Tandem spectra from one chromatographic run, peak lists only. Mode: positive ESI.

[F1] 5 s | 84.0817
68.0475 [100], 53.0044 [32]
67.9880 [21], 69.0549 [9]
69.0473 [6], 52.9991 [5]

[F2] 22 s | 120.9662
61.0633 [100], 79.9875 [35]
61.0381 [4], 53.0049 [2]

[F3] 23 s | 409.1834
409.1829 [100], 112.8958 [12]
310.8451 [11], 114.8924 [6]
268.8300 [3], 212.8699 [2]
136.9395 [2], 292.8754 [2]
308.8494 [1], 276.9037 [1]
244.9524 [1], 234.9154 [1]
210.8699 [1], 138.9361 [1]
236.9190 [1], 268.9940 [1]

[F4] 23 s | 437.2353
114.8930 [100], 294.8713 [60]
272.8263 [51], 112.8946 [28]
354.8807 [25], 116.8900 [25]
278.9011 [18], 338.9037 [16]
296.8662 [13], 276.9055 [12]
166.9488 [12], 136.9385 [10]
273.1067 [9], 296.8808 [8]
222.9867 [8], 207.0073 [8]
265.1537 [7], 262.7575 [7]
244.7814 [7], 212.8618 [6]
338.9300 [6], 316.9178 [6]
138.9350 [6], 234.9202 [5]
354.8732 [4], 264.7540 [3]
218.9398 [3], 210.8773 [3]
138.9481 [2], 338.6780 [2]
338.8417 [2], 337.1111 [2]
308.8544 [2], 264.7654 [2]
191.0099 [1]

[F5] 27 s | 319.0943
319.0952 [100], 138.9386 [27]
136.9400 [18], 220.9422 [11]
236.9149 [8], 218.9432 [6]
274.9141 [6], 94.9319 [3]
176.8746 [3], 234.9207 [2]
176.9342 [1], 221.0278 [1]
160.9013 [1], 261.9783 [1]
220.8971 [1], 237.1571 [1]
149.0629 [1]

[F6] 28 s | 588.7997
392.9089 [100], 292.8713 [38]
490.8230 [33], 490.8569 [33]
294.8743 [23], 136.9396 [19]
588.8067 [18], 310.8434 [17]
304.9125 [17], 294.9299 [17]
490.8848 [16], 176.8716 [16]
294.8592 [13], 112.8944 [10]
332.8172 [9], 426.1316 [5]
355.2872 [5], 260.9366 [4]
114.8924 [3]

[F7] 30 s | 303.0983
138.9382 [100], 220.9408 [61]
136.9409 [52], 258.9344 [51]
138.9664 [26], 94.9301 [21]
218.9456 [20], 160.9001 [11]
220.9187 [4], 160.9077 [4]
136.9780 [4], 59.0639 [2]

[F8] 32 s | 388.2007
105.0707 [100], 106.0738 [59]
121.0650 [11], 122.0677 [7]
371.2226 [7], 267.1229 [5]
281.1019 [5], 268.1233 [5]
129.0548 [5], 282.1085 [4]
147.0608 [3], 81.0392 [3]
79.0529 [3], 69.0369 [3]
119.0512 [3], 371.3078 [3]
93.0694 [2], 105.1441 [2]
339.1792 [2], 127.0413 [2]
77.0417 [1], 92.0596 [1]
148.0611 [1], 106.0950 [1]
80.0586 [1]

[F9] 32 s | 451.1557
451.1537 [100], 434.2054 [35]
395.1018 [8], 387.1757 [7]
433.1523 [5], 395.0837 [4]
331.1290 [4], 181.0239 [4]
321.0395 [4], 303.1174 [4]
389.1889 [3], 331.1174 [3]
155.0718 [2], 331.1469 [1]
264.9164 [1], 173.0854 [1]
156.0733 [1]

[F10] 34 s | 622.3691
622.3694 [100], 219.1748 [98]
387.1830 [36], 404.2083 [21]
432.2406 [17], 105.0704 [8]
415.2045 [5], 426.1329 [5]
425.1414 [5], 121.0661 [5]
267.1199 [4], 119.0891 [3]
456.1630 [3], 438.1867 [3]
208.1654 [2], 236.1162 [2]
387.1587 [2], 208.1506 [1]

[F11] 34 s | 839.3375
453.1676 [100], 425.1364 [28]
839.3403 [10]

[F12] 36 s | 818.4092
415.2108 [100], 432.2376 [50]
387.1792 [26], 818.4068 [20]
404.2051 [15], 119.0861 [11]
281.1389 [5], 135.0800 [3]
267.1215 [2], 105.0702 [1]
397.1982 [1], 295.1170 [1]

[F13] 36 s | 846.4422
415.2107 [100], 432.2371 [41]
846.4385 [15], 119.0866 [13]
281.1390 [11], 135.0811 [5]
397.2009 [3], 295.1178 [3]
413.8846 [2]

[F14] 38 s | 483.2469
483.2452 [100], 69.0466 [45]
415.2097 [40], 119.0877 [19]
135.0819 [13], 281.1383 [4]
423.2209 [3], 83.0508 [3]
133.0655 [2], 147.0684 [1]

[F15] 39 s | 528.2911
415.2111 [100], 468.1322 [48]
119.0853 [45], 528.2866 [31]
135.0820 [17], 327.1985 [15]
511.3742 [13], 394.0798 [10]
260.0078 [10], 281.1418 [8]
453.1656 [8], 327.2077 [7]
283.1736 [7], 113.0744 [5]
334.0473 [5], 133.0901 [5]
248.0271 [4], 114.0707 [4]
413.8831 [4], 177.1118 [4]
290.0314 [4], 486.1204 [3]
169.9763 [3], 246.0456 [3]
114.0934 [3], 304.0415 [3]
209.9727 [3], 114.1036 [2]
493.3624 [2], 235.1736 [2]
511.2166 [2], 493.3931 [2]
454.1900 [2], 413.9176 [2]
397.2258 [2], 89.0606 [2]

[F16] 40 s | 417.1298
119.0861 [100], 120.0892 [61]
121.0927 [17], 135.0802 [7]
136.0827 [6], 297.1221 [3]
283.1438 [3], 91.0568 [2]
117.0685 [2], 129.0538 [2]
133.0656 [2], 92.0602 [2]
130.0574 [1], 147.0625 [1]
282.1436 [1], 137.0835 [1]
400.2411 [1], 399.2035 [1]
97.0339 [1], 134.0653 [1]
118.0755 [1], 261.0948 [1]
115.0599 [1]

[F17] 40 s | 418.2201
418.2197 [100], 119.0867 [63]
120.0897 [62], 121.0928 [16]
401.2115 [15], 135.0815 [5]
383.3078 [5], 91.0522 [4]
133.0647 [4], 229.1800 [3]
383.2263 [3], 136.0804 [3]
249.1157 [3], 137.0876 [3]
121.0724 [3], 401.1790 [2]
298.1310 [2], 134.0657 [2]
135.0731 [1], 118.0769 [1]

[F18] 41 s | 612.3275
198.1274 [100], 612.3279 [49]
552.1349 [19], 91.0564 [5]
454.1689 [4], 610.3640 [4]
181.1033 [2], 552.1710 [2]
551.1442 [1]

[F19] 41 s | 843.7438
453.1626 [100], 235.1808 [14]
456.1705 [12], 415.2048 [11]
455.1653 [9], 437.2047 [9]
429.2580 [9], 429.3048 [9]
432.2415 [6], 429.2419 [6]
457.1830 [4], 429.2010 [4]
457.1660 [3], 456.2163 [3]
235.1963 [2]

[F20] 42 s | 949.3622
453.1646 [100], 535.1638 [56]
889.3422 [18], 867.3773 [8]
867.3575 [5], 437.1943 [3]
475.1485 [2], 459.1587 [1]

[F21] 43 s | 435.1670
418.2210 [100], 435.1678 [32]
120.0885 [28], 119.0863 [27]
229.0017 [18], 135.0796 [13]
417.2171 [8], 136.0837 [8]
283.1461 [7], 121.0925 [7]
183.0422 [6], 137.0864 [5]
284.1504 [5], 165.0309 [4]
117.0092 [3], 281.1308 [3]
282.1389 [2], 107.0855 [2]
379.1004 [2], 147.0184 [2]
215.0807 [2], 138.0871 [2]
298.1303 [2], 400.2095 [1]
108.0866 [1], 83.0482 [1]
149.0715 [1], 69.0368 [1]
130.0592 [1], 148.0682 [1]

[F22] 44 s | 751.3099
437.1919 [100], 337.1027 [15]
751.3035 [11], 453.1641 [6]
439.1951 [2], 337.2304 [2]
435.8055 [1], 416.2091 [1]
438.1974 [1], 453.1951 [1]

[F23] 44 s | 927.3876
513.1771 [100], 927.3773 [35]
867.3597 [29], 453.1565 [11]
513.1301 [3], 471.1588 [2]

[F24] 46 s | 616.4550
616.4595 [100], 230.2472 [31]
599.4408 [16], 599.4595 [8]
175.1299 [6], 415.2069 [6]
233.1761 [4], 119.0849 [3]
536.1475 [3], 117.0931 [3]
454.1622 [3], 415.2234 [3]
415.2597 [3], 133.0822 [3]
291.2175 [3], 201.0735 [2]
438.1910 [2], 510.1139 [2]
202.1773 [2], 135.0796 [2]
512.1105 [2], 437.2056 [2]
59.0508 [2], 614.4718 [1]
202.1378 [1], 202.2239 [1]
177.1144 [1], 438.2038 [1]
327.1903 [1], 554.1033 [1]
492.1118 [1], 200.2400 [1]
349.2669 [1]

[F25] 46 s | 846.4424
415.2108 [100], 432.2374 [28]
119.0863 [10], 846.4393 [10]
281.1387 [7], 135.0810 [3]
397.2004 [2], 295.1182 [2]

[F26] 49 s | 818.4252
387.1915 [100], 415.2105 [41]
404.2196 [27], 818.4232 [22]
432.2369 [14], 331.1312 [9]
119.0857 [6], 281.1394 [3]
801.3782 [2], 801.4166 [1]
135.0802 [1], 369.1767 [1]
416.2104 [1], 386.2120 [1]

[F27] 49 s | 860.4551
429.2260 [100], 446.2537 [82]
415.2110 [66], 860.4495 [24]
432.2405 [14], 119.0870 [12]
281.1380 [6], 445.2405 [4]
133.1021 [4], 295.1539 [4]
135.0823 [3], 295.1089 [2]
413.9093 [2], 309.1296 [2]
411.2118 [1], 437.2110 [1]
453.1767 [1], 397.2014 [1]

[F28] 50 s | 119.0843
119.0871 [100], 91.0555 [54]
77.0390 [28], 65.0441 [20]
59.0516 [20], 115.0522 [19]
78.0513 [18], 117.0741 [14]
60.0473 [11], 104.0647 [10]
51.0266 [9], 103.0587 [9]
93.0699 [8], 79.0545 [8]
103.0537 [4], 78.0440 [3]
59.0762 [2], 103.0639 [1]

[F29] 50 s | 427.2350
427.2364 [100], 59.0627 [28]
59.0785 [3], 262.9974 [3]
344.9843 [3], 89.0567 [1]
409.2173 [1], 119.0852 [1]

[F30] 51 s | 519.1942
437.1921 [100], 459.1726 [26]
519.1940 [20], 416.2153 [6]
502.2820 [5], 119.0855 [4]
415.2121 [3], 501.2835 [1]
120.0888 [1], 435.7710 [1]
453.1767 [1], 325.0992 [1]
281.1412 [1], 135.0810 [1]
282.1407 [1]

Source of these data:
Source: Homo sapiens
Clinical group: retinal detachment
Material: vitreous body
Method: positive mode
Data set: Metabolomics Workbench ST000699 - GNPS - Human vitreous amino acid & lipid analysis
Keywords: Metabolomics Workbench, ST000699, MS analysis
